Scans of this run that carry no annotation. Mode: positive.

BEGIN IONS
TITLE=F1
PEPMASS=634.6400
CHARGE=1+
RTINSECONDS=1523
264.3293 50
265.3270 54
266.3234 17
282.3407 8
283.3394 8
603.7609 12
604.7424 11
615.7721 84
616.7476 100
END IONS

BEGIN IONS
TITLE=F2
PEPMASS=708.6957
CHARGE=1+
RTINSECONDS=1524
409.3777 9
632.7209 33
648.5295 20
650.6709 61
662.5872 21
663.5456 93
672.5240 8
673.5858 11
690.6649 100
691.6537 37
END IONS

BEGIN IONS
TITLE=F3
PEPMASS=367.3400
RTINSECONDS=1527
133.1370 61
145.1201 100
147.1577 82
159.1553 96
173.1838 49
187.1798 34
219.2281 67
227.2033 39
241.2193 78
255.2467 68
END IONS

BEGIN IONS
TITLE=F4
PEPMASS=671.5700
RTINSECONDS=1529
285.2603 7
301.2594 5
303.2781 54
311.3193 4
367.3680 20
369.3931 100
383.4121 6
541.3768 4
652.8751 6
653.7088 18
END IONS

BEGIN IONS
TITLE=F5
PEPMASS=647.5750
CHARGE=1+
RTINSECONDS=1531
278.3485 98
279.3118 48
296.3226 9
359.3431 15
371.3642 8
439.4395 10
616.6996 13
617.7449 15
628.7626 90
629.7439 100
END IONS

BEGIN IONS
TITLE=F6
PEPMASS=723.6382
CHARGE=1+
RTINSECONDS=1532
593.3193 12
635.4528 10
647.6735 12
663.6074 31
664.6157 17
665.5020 21
687.4328 14
704.8353 85
705.7300 100
706.5386 62
END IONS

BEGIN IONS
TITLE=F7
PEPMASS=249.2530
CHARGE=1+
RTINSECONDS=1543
118.1145 28
132.1075 100
189.1000 2
203.1559 3
231.1500 11
END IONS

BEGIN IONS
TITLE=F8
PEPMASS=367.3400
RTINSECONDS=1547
133.1234 25
145.1264 38
147.1457 28
159.1435 40
173.1567 20
219.1899 24
241.1620 39
255.1771 33
307.1280 36
349.2603 100
END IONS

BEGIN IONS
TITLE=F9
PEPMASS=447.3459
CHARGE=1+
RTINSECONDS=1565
85.0353 37
99.0978 30
141.1180 88
142.1207 45
289.1356 80
290.1550 100
307.1630 23
308.1781 37
431.3265 24
447.3507 57
END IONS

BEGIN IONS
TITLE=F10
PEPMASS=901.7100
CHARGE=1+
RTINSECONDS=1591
597.5920 3
598.6304 7
599.6705 3
600.6207 5
618.8430 6
619.8194 60
620.6725 100
621.5750 48
622.5322 87
623.5103 10
END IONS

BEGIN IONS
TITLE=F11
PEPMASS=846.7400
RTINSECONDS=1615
548.5032 16
549.5684 24
550.5646 22
551.5530 21
573.5752 12
600.5804 13
601.6074 23
811.8179 15
829.1775 12
829.8391 100
END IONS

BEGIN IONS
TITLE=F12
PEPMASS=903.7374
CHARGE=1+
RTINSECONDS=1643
599.5378 4
601.5513 9
602.5389 4
603.5695 5
621.5607 71
622.6006 4
623.5547 100
624.5916 5
625.5634 7
885.8452 13
END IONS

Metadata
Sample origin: Homo sapiens
Acquired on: LTQ Velos ETD
Clinical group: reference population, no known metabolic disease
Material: blood plasma
Method: LC-MS/MS lipidomics positive mode
Study: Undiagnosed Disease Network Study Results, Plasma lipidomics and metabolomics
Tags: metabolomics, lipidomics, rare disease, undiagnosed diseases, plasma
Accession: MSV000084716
